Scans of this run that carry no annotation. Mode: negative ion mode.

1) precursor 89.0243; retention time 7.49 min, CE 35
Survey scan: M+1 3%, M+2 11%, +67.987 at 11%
mz | height
---: | ---:
89.0242 | 100
52.4697 | 21
57.0676 | 17
83.7549 | 17
53.4293 | 16
51.4623 | 16
68.0983 | 16
75.8583 | 16
50.3081 | 16
50.7666 | 15

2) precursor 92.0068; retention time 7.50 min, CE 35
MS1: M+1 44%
mz | height
---: | ---:
50.0454 | 100
81.9485 | 97
73.6252 | 97
81.1595 | 95
74.6463 | 88
70.4184 | 88
69.1689 | 85
67.9555 | 76

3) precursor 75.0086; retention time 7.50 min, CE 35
mz | height
---: | ---:
75.0085 | 100
53.8463 | 22
55.4381 | 20
50.9803 | 19
57.0417 | 18

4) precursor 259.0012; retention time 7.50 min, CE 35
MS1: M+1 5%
mz | height
---: | ---:
154.9923 | 100
102.9484 | 69
174.9986 | 66
146.9380 | 57
61.9879 | 38
191.9460 | 21
58.9584 | 16
88.8705 | 13
162.1719 | 12
90.0737 | 12

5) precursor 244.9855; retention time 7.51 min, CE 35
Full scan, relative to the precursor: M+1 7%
mz | height
---: | ---:
180.9890 | 100
60.0261 | 12
61.9880 | 11
242.8636 | 9
175.1887 | 8

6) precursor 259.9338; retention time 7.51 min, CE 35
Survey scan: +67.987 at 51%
mz | height
---: | ---:
61.9881 | 100
191.9459 | 45
154.9922 | 27
163.9505 | 17
101.0041 | 16
186.8789 | 14
229.0346 | 13
102.9995 | 12

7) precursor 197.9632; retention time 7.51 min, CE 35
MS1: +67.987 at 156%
mz | height
---: | ---:
61.9881 | 100
129.9751 | 8
163.8040 | 4
141.9119 | 3

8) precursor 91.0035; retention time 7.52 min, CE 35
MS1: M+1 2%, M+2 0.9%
mz | height
---: | ---:
77.0995 | 100
66.4740 | 89
87.3153 | 88
56.3085 | 82
61.9847 | 82

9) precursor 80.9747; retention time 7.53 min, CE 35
mz | height
---: | ---:
56.5061 | 100
60.4858 | 98
63.2298 | 97
61.3448 | 95
61.3431 | 91
68.6996 | 89
62.5853 | 87
52.2033 | 84

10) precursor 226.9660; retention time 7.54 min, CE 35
mz | height
---: | ---:
130.9834 | 100
142.9923 | 73
92.9954 | 59
102.9881 | 48
162.9985 | 45
158.9781 | 35
68.9955 | 14
60.0884 | 13
110.9048 | 13
78.0989 | 12
73.9245 | 11
132.1754 | 11

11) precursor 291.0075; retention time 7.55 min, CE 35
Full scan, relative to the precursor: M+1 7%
mz | height
---: | ---:
186.9985 | 100
166.9921 | 57
116.9951 | 44
61.9880 | 32
207.0044 | 23
92.9953 | 22
192.7667 | 19
150.0021 | 17
226.9472 | 17
50.0721 | 17
152.0052 | 16
174.1038 | 15
53.9764 | 15

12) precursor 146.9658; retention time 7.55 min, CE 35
mz | height
---: | ---:
61.9881 | 100

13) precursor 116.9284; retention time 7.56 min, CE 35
mz | height
---: | ---:
99.9256 | 100
116.9283 | 66
73.0291 | 20
62.0567 | 5

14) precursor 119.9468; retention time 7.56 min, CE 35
mz | height
---: | ---:
61.9881 | 100
68.7283 | 6
97.5969 | 6
83.4453 | 5
77.4921 | 5
103.8517 | 5
112.6854 | 5
64.9899 | 5
86.8174 | 5

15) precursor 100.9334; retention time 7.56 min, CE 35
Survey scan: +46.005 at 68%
mz | height
---: | ---:
58.2066 | 100
51.2990 | 97
96.0205 | 96
86.4296 | 94

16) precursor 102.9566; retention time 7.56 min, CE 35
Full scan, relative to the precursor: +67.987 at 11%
mz | height
---: | ---:
93.4527 | 100
53.4889 | 96
97.6010 | 93
64.4053 | 90

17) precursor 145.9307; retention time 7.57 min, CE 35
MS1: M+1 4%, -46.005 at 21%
mz | height
---: | ---:
61.9879 | 100
119.6975 | 32
68.2527 | 31
80.7660 | 29
54.5968 | 28
124.6265 | 28
75.6532 | 27
113.5394 | 27
60.2651 | 25
91.8126 | 25
54.6685 | 25
143.8790 | 25
60.0930 | 24
59.3355 | 23
62.3120 | 22

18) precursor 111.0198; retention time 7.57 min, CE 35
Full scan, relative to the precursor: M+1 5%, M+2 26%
mz | height
---: | ---:
76.0154 | 100
62.8394 | 94
56.2988 | 87
53.2320 | 86
61.1003 | 76
51.7530 | 76
74.0769 | 74

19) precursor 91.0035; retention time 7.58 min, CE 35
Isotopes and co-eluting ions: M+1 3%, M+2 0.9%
mz | height
---: | ---:
60.5198 | 100
50.1620 | 98
77.8221 | 96
56.4177 | 95
64.5740 | 90
50.9812 | 81

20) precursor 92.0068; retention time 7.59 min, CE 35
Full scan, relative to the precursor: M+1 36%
mz | height
---: | ---:
52.7417 | 100
68.4400 | 90
68.4422 | 86
87.1237 | 83
85.3676 | 82
79.0733 | 82
52.7056 | 72
68.4248 | 70
71.7210 | 69
52.2631 | 68

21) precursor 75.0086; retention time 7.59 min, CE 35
mz | height
---: | ---:
75.0083 | 100
71.0163 | 25
59.8966 | 25

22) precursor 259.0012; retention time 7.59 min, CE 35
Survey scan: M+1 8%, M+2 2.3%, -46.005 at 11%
mz | height
---: | ---:
154.9922 | 100
102.9484 | 87
146.9382 | 56
174.9984 | 51
61.9879 | 45
220.1974 | 13
84.0374 | 13
191.9455 | 12
55.9627 | 12
121.1599 | 11

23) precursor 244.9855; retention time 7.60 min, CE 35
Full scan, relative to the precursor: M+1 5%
mz | height
---: | ---:
180.9891 | 100
68.9953 | 14
61.9880 | 12
151.8776 | 8
197.8692 | 7
83.0477 | 7
65.0545 | 6

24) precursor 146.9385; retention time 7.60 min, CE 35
mz | height
---: | ---:
61.9881 | 100

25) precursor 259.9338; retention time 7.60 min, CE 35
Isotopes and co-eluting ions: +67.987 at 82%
mz | height
---: | ---:
61.9881 | 100
191.9455 | 28
154.9920 | 27
159.8564 | 14
243.1491 | 14
199.8407 | 12
149.8821 | 11

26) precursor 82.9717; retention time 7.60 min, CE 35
mz | height
---: | ---:
75.0935 | 100
56.9105 | 98
73.9055 | 94
63.0262 | 89
59.9880 | 88
66.8870 | 87
71.8780 | 85
53.9357 | 81
61.0857 | 81
50.9281 | 80
52.9819 | 80
81.0551 | 79
60.0730 | 77
79.0997 | 75
72.9482 | 74
79.9619 | 73
56.9350 | 72

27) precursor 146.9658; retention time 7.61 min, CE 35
mz | height
---: | ---:
61.9881 | 100

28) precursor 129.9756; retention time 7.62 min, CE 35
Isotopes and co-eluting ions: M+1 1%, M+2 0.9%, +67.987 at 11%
mz | height
---: | ---:
61.9881 | 100

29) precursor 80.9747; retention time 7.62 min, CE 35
mz | height
---: | ---:
66.1136 | 100
56.1408 | 100

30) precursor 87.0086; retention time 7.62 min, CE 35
mz | height
---: | ---:
79.0471 | 100
59.9454 | 99
81.0142 | 98
54.9077 | 88

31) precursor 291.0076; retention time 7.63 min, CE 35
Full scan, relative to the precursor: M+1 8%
mz | height
---: | ---:
186.9986 | 100
166.9923 | 78
116.9953 | 56
207.0047 | 41
61.9880 | 26
245.2087 | 17
260.7630 | 17
123.0053 | 16

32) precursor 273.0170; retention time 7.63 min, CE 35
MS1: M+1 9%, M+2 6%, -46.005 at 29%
mz | height
---: | ---:
169.0078 | 100
61.9879 | 90
92.9954 | 39
171.2157 | 35
69.0117 | 30
149.0016 | 29

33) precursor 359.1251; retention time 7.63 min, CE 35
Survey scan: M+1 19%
mz | height
---: | ---:
315.1336 | 100
150.0038 | 96
80.9410 | 78
340.6512 | 76
52.9219 | 73
85.0071 | 72

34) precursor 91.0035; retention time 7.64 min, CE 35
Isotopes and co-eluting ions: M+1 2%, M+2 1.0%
mz | height
---: | ---:
61.3613 | 100
57.6312 | 87
67.5210 | 86
57.3775 | 86
64.8766 | 84

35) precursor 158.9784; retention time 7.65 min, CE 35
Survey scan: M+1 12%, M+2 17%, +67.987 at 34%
mz | height
---: | ---:
102.9884 | 100
130.9834 | 71
68.9955 | 24
113.1139 | 10
75.9340 | 10
136.1444 | 10

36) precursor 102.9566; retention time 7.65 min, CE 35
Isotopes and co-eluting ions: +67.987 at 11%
mz | height
---: | ---:
57.3783 | 100
76.4104 | 94
68.7333 | 90
59.0135 | 86
83.9074 | 83
98.7618 | 79

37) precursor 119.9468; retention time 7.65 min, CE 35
mz | height
---: | ---:
61.9881 | 100
76.0485 | 6
69.9644 | 5
65.9468 | 5

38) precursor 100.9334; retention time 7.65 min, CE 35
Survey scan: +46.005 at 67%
mz | height
---: | ---:
55.5865 | 100
63.8317 | 96
80.3942 | 92
61.6885 | 91
94.0785 | 91
51.8252 | 90
76.6859 | 87
85.8367 | 84
54.9947 | 80
57.9022 | 78

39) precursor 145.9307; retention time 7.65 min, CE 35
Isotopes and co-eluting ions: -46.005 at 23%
mz | height
---: | ---:
61.9879 | 100
69.4785 | 38
120.5205 | 36
68.6702 | 35
83.7333 | 33
132.0159 | 33
53.5475 | 32
75.1018 | 31

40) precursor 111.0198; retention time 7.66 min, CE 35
mz | height
---: | ---:
111.0196 | 100
75.1185 | 76
64.6565 | 69
56.2011 | 60

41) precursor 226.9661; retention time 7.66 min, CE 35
mz | height
---: | ---:
130.9835 | 100
142.9925 | 89
92.9955 | 88
102.9883 | 47
162.9981 | 46
158.9782 | 43
150.0038 | 17
86.9933 | 14
61.9880 | 13
149.9816 | 12

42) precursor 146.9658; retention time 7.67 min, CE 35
mz | height
---: | ---:
61.9881 | 100

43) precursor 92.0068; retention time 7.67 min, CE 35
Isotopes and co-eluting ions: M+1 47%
mz | height
---: | ---:
75.9120 | 100
84.8081 | 76
52.3471 | 73
56.6996 | 73
53.1731 | 72

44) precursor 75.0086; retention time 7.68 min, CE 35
mz | height
---: | ---:
75.0083 | 100
53.5416 | 25
53.7499 | 24
71.0751 | 23

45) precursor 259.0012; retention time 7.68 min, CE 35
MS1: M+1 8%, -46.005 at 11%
mz | height
---: | ---:
154.9922 | 100
102.9485 | 64
174.9986 | 58
146.9381 | 45
61.9879 | 41
195.0051 | 19
58.9585 | 15
229.8294 | 10
145.9171 | 10
132.9074 | 10
234.0627 | 10
72.9573 | 10
141.8784 | 9

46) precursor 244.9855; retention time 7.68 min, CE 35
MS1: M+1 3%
mz | height
---: | ---:
180.9891 | 100
68.9954 | 12
61.9879 | 9
151.8503 | 5
237.0430 | 5
182.1586 | 5

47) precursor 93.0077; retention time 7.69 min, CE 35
mz | height
---: | ---:
83.6112 | 100
69.1411 | 99
70.2871 | 99
69.6922 | 94
80.8905 | 91
70.5381 | 90
67.6417 | 89
58.4612 | 89
74.8550 | 87
72.0668 | 83
68.7889 | 83
50.4498 | 79

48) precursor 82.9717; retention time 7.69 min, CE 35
mz | height
---: | ---:
59.0907 | 100
50.5327 | 97
73.9700 | 93

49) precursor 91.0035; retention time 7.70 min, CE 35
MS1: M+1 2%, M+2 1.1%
mz | height
---: | ---:
64.6337 | 100
78.0244 | 93
61.4946 | 91
79.1783 | 89
54.8662 | 88
78.5211 | 87
52.5956 | 86
53.9830 | 84
54.3088 | 82
81.9437 | 80

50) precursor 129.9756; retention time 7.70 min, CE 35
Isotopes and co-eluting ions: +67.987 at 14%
mz | height
---: | ---:
61.9881 | 100

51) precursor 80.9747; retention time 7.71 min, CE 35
mz | height
---: | ---:
63.1925 | 100
50.0061 | 98
77.8721 | 90
60.0181 | 88

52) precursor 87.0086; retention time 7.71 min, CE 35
mz | height
---: | ---:
61.9437 | 100
63.7293 | 91
57.0426 | 89
55.2285 | 88
69.9659 | 86
52.7241 | 84
53.6063 | 78

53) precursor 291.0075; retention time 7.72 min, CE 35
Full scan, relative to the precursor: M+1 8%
mz | height
---: | ---:
186.9985 | 100
166.9922 | 71
207.0049 | 47
116.9953 | 36
61.9881 | 15
137.1178 | 12
223.8456 | 11

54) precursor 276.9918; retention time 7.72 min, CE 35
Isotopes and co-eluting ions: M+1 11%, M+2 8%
mz | height
---: | ---:
192.9890 | 100
61.9879 | 12
208.9366 | 9
102.8604 | 8
161.9074 | 7
61.8846 | 7

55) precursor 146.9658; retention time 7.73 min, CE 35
mz | height
---: | ---:
61.9881 | 100

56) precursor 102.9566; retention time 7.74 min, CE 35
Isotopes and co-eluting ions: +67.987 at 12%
mz | height
---: | ---:
63.0240 | 100
61.0895 | 99
55.0139 | 98
100.1382 | 96

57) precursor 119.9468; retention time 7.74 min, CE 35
mz | height
---: | ---:
61.9881 | 100
108.9007 | 6
78.9674 | 6
72.0694 | 5

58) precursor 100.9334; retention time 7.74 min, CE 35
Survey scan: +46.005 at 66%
mz | height
---: | ---:
74.1014 | 100
53.8789 | 86
55.8908 | 82
76.6041 | 81
81.3671 | 79
97.4688 | 76

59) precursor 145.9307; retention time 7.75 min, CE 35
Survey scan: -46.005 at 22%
mz | height
---: | ---:
61.9881 | 100
128.0258 | 23
134.9041 | 19
122.9760 | 19

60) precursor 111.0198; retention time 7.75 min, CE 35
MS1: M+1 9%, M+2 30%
mz | height
---: | ---:
91.0468 | 100
52.9512 | 99
88.0947 | 95

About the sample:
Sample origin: Vibrio cholerae
Mass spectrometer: Thermo Fusion Orbitrap
Material: bacterial cells
Strain: N16961 background
Method: rp neg
Run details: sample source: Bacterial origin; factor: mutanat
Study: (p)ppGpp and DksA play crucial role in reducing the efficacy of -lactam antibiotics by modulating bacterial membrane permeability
